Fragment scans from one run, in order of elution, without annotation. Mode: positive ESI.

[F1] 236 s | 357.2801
ProductMz, INTENSITY
136.119, 6.9
149.134, 10.9
161.133, 11.2
187.149, 6.4
203.176, 6.9
204.975, 7.7
216.183, 6.6
223.160, 7.1
229.163, 6.6
235.168, 8.7
263.200, 10.9
321.208, 6.9
351.220, 6.6
357.281, 100.0

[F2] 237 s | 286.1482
ProductMz, INTENSITY
135.038, 8.1
143.050, 5.8
148.022, 5.1
166.043, 1.9
171.043, 3.2
201.054, 51.0
202.056, 14.9
213.160, 3.5
221.190, 2.5
225.128, 3.5
247.981, 4.3
286.145, 100.0

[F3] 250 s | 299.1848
ProductMz, INTENSITY
157.071, 9.2
169.064, 7.3
217.050, 5.3
224.097, 9.4
228.888, 7.5
239.202, 4.8
240.123, 10.3
253.176, 15.6
257.125, 5.3
257.250, 7.3
270.089, 7.7
282.278, 16.9
283.288, 10.5
299.185, 100.0

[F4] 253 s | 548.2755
ProductMz, INTENSITY
177.999, 8.4
281.173, 10.8
385.270, 9.3
399.144, 8.9
405.131, 8.2
473.181, 11.6
485.203, 19.0
487.225, 11.0
489.231, 11.0
505.234, 100.0
506.241, 40.5
507.168, 8.9
546.264, 30.6
548.269, 58.0

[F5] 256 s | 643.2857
ProductMz, INTENSITY
206.106, 22.9
283.025, 25.1
286.997, 16.6
461.202, 33.6
463.229, 19.3
464.218, 29.2
483.112, 17.9
516.503, 16.1
526.907, 16.1
528.868, 17.0
532.245, 17.0
565.725, 16.1
640.198, 17.9
643.289, 100.0

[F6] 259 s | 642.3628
ProductMz, INTENSITY
83.019, 44.6
229.088, 42.4
239.105, 52.2
282.995, 41.3
286.991, 85.9
324.084, 39.1
340.298, 100.0
349.273, 46.7
381.234, 60.9
389.200, 47.8
403.285, 37.0
462.300, 40.2
467.293, 40.2
642.362, 85.9

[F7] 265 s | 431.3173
ProductMz, INTENSITY
115.077, 35.7
133.102, 41.8
163.147, 33.7
177.126, 60.2
212.133, 41.8
215.179, 39.8
243.175, 43.9
271.210, 39.8
309.229, 33.7
371.832, 34.7
377.270, 51.0
386.761, 38.8
395.303, 100.0
413.307, 78.6

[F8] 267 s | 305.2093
ProductMz, INTENSITY
155.975, 3.9
215.087, 5.2
220.210, 4.5
261.111, 6.4
285.192, 8.5
288.154, 7.4
292.815, 5.2
305.210, 100.0

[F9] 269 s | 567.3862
ProductMz, INTENSITY
204.941, 8.4
255.159, 9.1
284.238, 7.3
335.217, 29.3
363.796, 9.1
389.293, 9.6
421.297, 7.7
452.717, 9.8
473.172, 10.8
504.931, 7.3
506.959, 12.4
529.398, 8.2
547.365, 9.1
567.385, 100.0

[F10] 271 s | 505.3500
ProductMz, INTENSITY
217.203, 11.7
275.165, 12.6
329.245, 8.7
332.208, 8.5
378.190, 8.7
385.112, 9.6
457.258, 8.5
459.212, 10.1
467.298, 9.0
486.376, 13.1
489.363, 8.5
503.324, 11.2
503.345, 13.1
505.345, 100.0

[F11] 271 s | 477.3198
ProductMz, INTENSITY
83.085, 8.4
90.974, 11.2
154.078, 11.2
233.190, 8.7
239.119, 11.0
344.230, 9.8
363.222, 9.0
395.216, 10.1
408.472, 12.1
428.944, 9.8
461.295, 11.0
474.357, 9.6
475.210, 9.8
477.326, 100.0

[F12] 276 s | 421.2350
ProductMz, INTENSITY
109.073, 6.9
113.000, 8.1
146.979, 17.2
178.164, 8.5
221.064, 7.2
238.921, 7.8
260.205, 9.8
277.199, 7.2
331.187, 7.4
385.291, 8.3
387.214, 7.6
406.210, 7.6
419.180, 11.9
421.237, 100.0

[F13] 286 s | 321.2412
ProductMz, INTENSITY
121.100, 6.9
128.043, 6.6
131.082, 6.2
137.097, 6.2
154.056, 4.1
163.005, 6.8
261.124, 3.9
265.119, 5.3
265.250, 5.5
280.862, 5.9
319.227, 22.6
321.238, 100.0

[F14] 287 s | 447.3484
ProductMz, INTENSITY
125.096, 42.8
163.154, 31.7
169.025, 100.0
301.210, 40.2
337.264, 28.6
383.333, 28.6
388.325, 29.1
402.340, 30.7
411.253, 37.5
411.332, 37.5
429.256, 27.0
429.333, 94.2
445.289, 38.6
445.335, 47.6

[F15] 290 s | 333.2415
ProductMz, INTENSITY
117.955, 6.3
136.087, 9.6
163.151, 7.2
167.990, 6.8
179.997, 9.1
240.269, 11.2
248.173, 5.8
273.852, 4.9
293.204, 5.1
298.104, 5.8
313.298, 9.3
331.259, 6.5
333.240, 100.0

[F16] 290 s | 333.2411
ProductMz, INTENSITY
83.021, 11.0
135.105, 5.5
156.140, 11.3
179.104, 11.6
211.140, 9.6
237.730, 5.5
261.212, 15.8
311.220, 6.5
331.188, 9.6
331.221, 5.8
331.267, 11.3
333.240, 100.0

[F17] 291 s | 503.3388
ProductMz, INTENSITY
145.099, 7.3
186.918, 6.1
207.169, 6.6
237.112, 7.8
283.191, 21.0
289.185, 11.4
322.187, 7.6
465.385, 7.8
478.995, 6.9
485.332, 6.3
489.336, 6.3
501.330, 26.0
501.417, 6.9
503.333, 100.0

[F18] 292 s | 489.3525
ProductMz, INTENSITY
98.970, 13.4
123.120, 13.0
168.084, 13.7
249.192, 13.4
317.263, 14.3
339.247, 13.7
343.265, 18.9
365.266, 20.5
414.355, 16.9
440.964, 13.0
455.347, 15.3
473.297, 13.4
487.340, 100.0
489.359, 58.3

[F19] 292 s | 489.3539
ProductMz, INTENSITY
155.106, 11.4
213.111, 13.1
257.196, 13.7
265.121, 12.8
291.227, 19.2
299.111, 14.3
378.272, 10.5
400.339, 11.1
419.242, 12.0
451.358, 15.2
473.341, 11.4
474.361, 12.5
487.340, 100.0
489.354, 41.7

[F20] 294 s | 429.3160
ProductMz, INTENSITY
121.101, 8.7
147.076, 9.1
189.164, 12.9
203.022, 8.4
207.221, 8.2
247.240, 8.7
277.179, 9.1
285.717, 9.4
311.297, 11.9
345.287, 10.1
373.191, 7.5
413.284, 8.0
427.262, 8.7
429.318, 100.0

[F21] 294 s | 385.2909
ProductMz, INTENSITY
137.102, 4.0
147.032, 8.4
221.193, 4.9
231.063, 9.1
297.242, 6.3
297.282, 8.2
312.160, 3.6
315.191, 5.7
324.329, 8.0
339.230, 5.3
383.333, 5.5
385.296, 100.0

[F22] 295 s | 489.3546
ProductMz, INTENSITY
115.078, 9.2
121.101, 7.5
145.099, 7.9
181.077, 7.9
189.164, 7.7
203.137, 13.0
303.226, 8.0
321.246, 7.5
375.989, 8.0
468.724, 7.7
471.348, 10.5
486.325, 8.4
487.340, 100.0
489.357, 77.6

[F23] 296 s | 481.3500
ProductMz, INTENSITY
192.075, 7.8
259.202, 9.1
277.214, 7.6
278.223, 7.8
279.119, 8.2
291.240, 10.4
339.260, 10.1
429.335, 11.9
445.330, 8.2
447.353, 10.4
467.398, 10.6
479.281, 8.6
479.344, 15.5
481.351, 100.0

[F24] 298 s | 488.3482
ProductMz, INTENSITY
227.136, 10.6
305.250, 12.5
317.255, 11.1
323.238, 12.8
353.900, 11.1
421.364, 12.2
423.242, 10.6
431.341, 14.7
459.225, 11.4
467.376, 18.5
473.370, 17.7
485.326, 72.5
486.328, 69.6
488.342, 100.0

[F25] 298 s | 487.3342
ProductMz, INTENSITY
111.114, 4.5
125.093, 4.5
169.123, 5.2
207.072, 5.9
219.178, 4.8
251.141, 4.7
333.240, 6.2
403.363, 10.3
413.338, 6.4
431.349, 14.0
448.342, 7.1
467.379, 9.0
485.325, 24.6
487.338, 100.0

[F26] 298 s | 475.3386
ProductMz, INTENSITY
121.099, 19.9
150.103, 19.0
250.202, 11.9
304.687, 18.4
335.268, 14.5
354.277, 13.4
365.275, 14.2
378.279, 14.2
407.225, 12.2
437.275, 14.2
438.269, 14.2
457.361, 15.7
473.322, 48.1
475.341, 100.0

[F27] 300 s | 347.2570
ProductMz, INTENSITY
112.994, 6.0
114.973, 8.7
133.098, 6.3
157.005, 6.5
161.098, 3.6
186.008, 4.7
204.025, 6.9
283.242, 8.7
284.006, 4.5
286.239, 4.0
311.237, 6.5
318.936, 9.2
345.224, 5.6
347.256, 100.0

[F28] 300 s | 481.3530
ProductMz, INTENSITY
245.225, 9.4
249.190, 10.8
293.245, 7.3
331.266, 9.1
339.254, 28.5
343.225, 8.7
429.332, 16.7
431.360, 9.8
432.204, 8.4
447.352, 10.1
465.355, 20.3
467.377, 17.7
479.342, 21.8
481.350, 100.0

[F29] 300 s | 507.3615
ProductMz, INTENSITY
90.972, 3.6
119.086, 4.1
171.999, 3.9
197.114, 3.7
249.186, 5.3
311.311, 5.2
339.252, 25.5
351.970, 4.4
359.234, 3.8
392.261, 3.9
431.357, 3.7
504.340, 5.0
505.351, 26.2
507.366, 100.0

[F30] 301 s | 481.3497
ProductMz, INTENSITY
277.213, 5.9
291.233, 4.3
315.229, 4.9
339.257, 13.5
340.245, 5.3
423.344, 7.7
429.325, 5.7
431.356, 8.7
449.368, 7.6
463.349, 5.1
465.363, 4.4
479.341, 7.6
479.373, 10.8
481.351, 100.0

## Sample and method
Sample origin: Homo sapiens
Instrument: maXis
Preparation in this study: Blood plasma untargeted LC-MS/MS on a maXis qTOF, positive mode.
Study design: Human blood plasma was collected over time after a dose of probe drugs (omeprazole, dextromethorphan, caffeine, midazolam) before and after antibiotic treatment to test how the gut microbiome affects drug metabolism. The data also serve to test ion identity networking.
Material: blood plasma
Clinical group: before antibiotics
Method: LC-MS/MS positive mode maXis
Treatment: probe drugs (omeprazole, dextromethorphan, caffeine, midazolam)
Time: 300 min after dosing
Title: INN - Drug Metabolism Blood
MassIVE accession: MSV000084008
